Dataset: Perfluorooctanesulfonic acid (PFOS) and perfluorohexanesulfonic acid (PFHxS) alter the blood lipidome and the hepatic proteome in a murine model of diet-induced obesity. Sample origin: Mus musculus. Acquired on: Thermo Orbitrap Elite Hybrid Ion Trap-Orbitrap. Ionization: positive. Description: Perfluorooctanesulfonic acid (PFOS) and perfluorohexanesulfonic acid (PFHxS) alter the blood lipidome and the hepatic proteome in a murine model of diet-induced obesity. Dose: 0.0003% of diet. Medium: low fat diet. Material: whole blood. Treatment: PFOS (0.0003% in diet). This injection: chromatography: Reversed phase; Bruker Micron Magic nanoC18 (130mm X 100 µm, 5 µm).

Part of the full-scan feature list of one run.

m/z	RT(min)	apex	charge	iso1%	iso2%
703.574	1.08	4.8e5	1	49	-
537.535	1.08	4.3e5	-	-	-
894.227	1.08	4.0e5	-	-	-
396.068	1.08	3.0e5	-	-	-
365.106	1.08	2.8e5	-	-	-
374.102	1.08	2.8e5	-	-	-
565.566	1.08	2.6e5	-	-	-
418.032	1.08	2.1e5	-	-	-
607.620	1.08	2.0e5	-	-	-
654.338	1.08	1.9e5	-	-	-
433.204	1.08	1.9e5	-	-	-
780.551	1.08	1.7e5	-	-	-
506.086	1.08	1.6e5	-	-	-
1266.318	1.08	1.5e5	-	-	-
425.109	1.14	1.4e7	1	19	12
1335.343	1.14	3.1e5	-	-	-
763.594	1.14	2.0e5	-	-	-
531.117	1.14	2.0e5	-	-	-
561.111	1.20	9.6e6	1	35	21
521.118	1.20	1.7e6	1	36	21
931.203	1.20	1.0e6	1	70	60
911.235	1.20	3.1e5	-	-	-
759.572	1.26	6.1e5	-	-	-
595.153	1.26	6.0e5	1	37	-
784.586	1.26	3.8e5	-	-	-
1265.320	1.26	3.7e5	-	-	-
875.199	1.26	3.3e5	-	-	-
712.127	1.26	3.2e5	-	-	-
707.541	1.26	2.3e5	-	-	-
639.628	1.26	1.8e5	-	-	-
1095.254	1.37	4.9e5	1	109	98
569.314	1.37	2.8e5	-	-	-
813.684	1.37	2.7e5	-	-	-
654.124	1.37	2.5e5	-	-	-
774.563	1.37	2.3e5	-	-	-
1037.269	1.41	2.3e7	1	100	93
1111.287	1.41	1.8e7	1	103	98
760.584	1.41	1.3e7	1	44	8
963.251	1.41	1.1e7	1	86	74
741.195	1.41	7.9e6	1	68	45
1185.306	1.41	6.2e6	1	105	101
889.232	1.41	5.2e6	1	87	68
734.569	1.41	3.8e6	1	41	-
788.616	1.41	3.7e6	1	54	14
577.126	1.41	3.5e6	-	-	-
1259.325	1.41	2.6e6	1	125	-
786.600	1.41	2.6e6	1	49	-
667.176	1.41	1.8e6	1	49	38
725.163	1.41	1.8e6	1	64	45
746.605	1.41	1.7e6	1	51	-
651.144	1.41	1.7e6	-	-	-
758.569	1.41	1.4e6	-	-	-
1021.237	1.41	1.1e6	1	80	70
720.590	1.41	9.5e5	1	45	-
565.282	1.41	8.1e5	1	25	-
609.309	1.41	8.0e5	1	30	-
947.219	1.41	7.9e5	1	95	66
753.613	1.41	6.9e5	-	-	-
800.182	1.41	6.8e5	-	-	-
873.200	1.41	6.7e5	1	76	-
653.335	1.41	6.4e5	-	-	-
521.256	1.41	6.2e5	-	-	-
653.141	1.41	5.7e5	-	-	-
814.632	1.41	5.7e5	1	50	-
711.127	1.41	5.4e5	-	-	-
471.060	1.41	4.4e5	-	-	-
697.361	1.41	4.0e5	-	-	-
727.142	1.41	3.8e5	-	-	-
706.538	1.41	3.8e5	-	-	-
812.616	1.41	3.6e5	-	-	-
580.123	1.41	3.5e5	-	-	-
564.073	1.41	3.4e5	-	-	-
651.126	1.41	3.2e5	-	-	-
1336.342	1.41	3.1e5	-	-	-
1333.343	1.41	2.5e5	1	115	-
876.198	1.41	2.5e5	-	-	-
944.240	1.41	2.5e5	-	-	-
613.340	1.41	2.5e5	-	-	-
429.089	1.46	3.0e7	1	26	19
593.157	1.46	2.0e6	1	50	-
501.107	1.46	2.0e6	1	29	-
447.099	1.46	1.7e6	1	24	22
400.984	1.46	9.2e5	-	-	-
806.568	1.46	5.4e5	1	62	-
669.155	1.46	5.1e5	-	-	-
525.288	1.46	4.2e5	-	-	-
433.082	1.46	3.7e5	-	-	-
375.095	1.46	3.2e5	-	-	-
485.113	1.52	2.5e8	1	44	27
445.120	1.52	3.8e7	1	29	21
463.131	1.52	8.8e6	1	25	16
359.028	1.52	4.9e6	1	22	-
489.105	1.52	3.8e6	1	17	-
480.157	1.52	1.6e6	1	31	-
470.087	1.52	5.7e5	-	-	-
469.139	1.52	5.6e5	-	-	-
449.113	1.52	5.1e5	-	-	-
653.124	1.52	4.8e5	-	-	-
357.013	1.52	3.9e5	-	-	-
507.100	1.52	3.2e5	-	-	-
449.348	1.52	3.1e5	-	-	-
373.044	1.52	2.9e5	-	-	-
635.129	1.57	9.9e6	1	44	28
595.137	1.57	1.8e6	1	41	35
652.145	1.57	8.0e5	-	-	-
374.080	1.57	2.3e5	-	-	-
634.150	1.63	1.0e7	-	-	-
455.120	1.63	4.6e5	-	-	-
1025.236	1.63	2.4e5	-	-	-
802.180	1.63	2.3e5	-	-	-
499.128	1.67	1.9e7	1	26	16
707.168	1.67	1.1e7	1	54	35
855.205	1.67	4.1e6	1	73	55
647.165	1.67	1.3e6	-	-	-
785.147	1.67	4.5e5	-	-	-
1059.251	1.67	4.5e5	1	97	-
605.136	1.67	3.5e5	-	-	-
927.246	1.67	3.4e5	-	-	-
1151.280	1.71	1.8e7	1	111	102
1003.243	1.71	9.9e6	1	92	76
839.174	1.71	8.9e6	1	73	55
1225.299	1.71	4.8e6	1	118	106
763.177	1.71	3.8e6	1	69	40
575.126	1.71	3.7e6	1	41	-
985.232	1.71	1.5e6	1	98	59
732.553	1.71	8.5e5	-	-	-
810.599	1.71	7.7e5	-	-	-
1136.248	1.71	7.6e5	1	75	63
783.166	1.71	5.8e5	-	-	-
439.125	1.71	5.8e5	-	-	-
1135.246	1.71	5.7e5	-	-	-
1206.313	1.71	4.9e5	-	-	-
768.588	1.71	3.0e5	-	-	-
469.081	1.71	2.5e5	-	-	-
741.387	1.71	2.5e5	-	-	-
503.122	1.71	2.4e5	-	-	-
754.616	1.71	2.4e5	-	-	-
1077.261	1.75	3.2e7	1	104	94
781.187	1.75	8.1e6	1	65	45
987.211	1.75	2.5e6	1	91	74
1061.229	1.75	1.7e6	1	101	86
1299.317	1.75	1.7e6	1	121	-
799.182	1.75	9.4e5	-	-	-
1092.277	1.75	8.4e5	1	80	61
1166.296	1.75	5.8e5	1	79	54
661.654	1.75	5.1e5	2	88	-
1209.265	1.75	3.1e5	1	118	-
1019.258	1.75	2.8e5	-	-	-
834.219	1.81	9.8e6	1	74	54
929.224	1.81	7.5e6	1	82	68
1091.276	1.81	7.4e5	-	-	-
756.552	1.81	6.0e5	1	63	-
1013.303	1.81	5.6e5	-	-	-
649.162	1.81	5.0e5	-	-	-
1165.295	1.81	4.9e5	-	-	-
943.239	1.81	3.7e5	-	-	-
1009.239	1.81	3.6e5	-	-	-
1017.258	1.81	3.6e5	-	-	-
661.154	1.81	3.4e5	-	-	-
992.207	1.81	3.3e5	-	-	-
786.147	1.81	2.7e5	-	-	-
1369.382	1.81	2.5e5	-	-	-
758.221	1.85	2.2e7	1	67	44
1146.325	1.85	2.0e7	1	107	101
998.288	1.85	8.8e6	1	87	74
1220.343	1.85	6.2e6	1	109	108
850.250	1.85	2.9e6	1	75	57
782.567	1.85	2.3e6	1	50	-
1054.296	1.85	1.6e6	1	102	71
1086.321	1.85	1.2e6	-	-	-
1161.340	1.85	9.9e5	1	84	67
721.184	1.85	5.8e5	1	60	-
768.537	1.85	5.6e5	1	52	-
1205.311	1.85	5.3e5	-	-	-
648.380	1.85	5.1e5	-	-	-
922.290	1.85	4.4e5	1	84	-
1204.310	1.85	4.3e5	-	-	-
848.235	1.85	3.9e5	-	-	-
765.156	1.85	3.7e5	-	-	-
692.406	1.85	3.5e5	-	-	-
780.552	1.85	3.2e5	-	-	-
560.327	1.85	3.1e5	-	-	-
1234.359	1.85	3.0e5	1	104	-
736.432	1.85	2.8e5	-	-	-
1072.306	1.90	3.8e7	1	100	95
633.150	1.90	2.1e7	-	-	-
980.277	1.90	6.8e6	1	93	67
635.147	1.90	5.5e6	1	38	13
982.255	1.90	3.2e6	1	86	89
1056.273	1.90	2.9e6	1	96	80
1294.362	1.90	2.3e6	1	124	-
1087.322	1.90	1.4e6	1	80	45
642.210	1.90	1.3e6	1	56	30
1160.340	1.90	8.1e5	-	-	-
648.165	1.90	7.0e5	-	-	-
716.228	1.90	6.9e5	1	60	34
1012.303	1.90	5.3e5	-	-	-
808.583	1.90	5.1e5	-	-	-
395.062	1.90	4.9e5	-	-	-
811.603	1.90	4.6e5	-	-	-
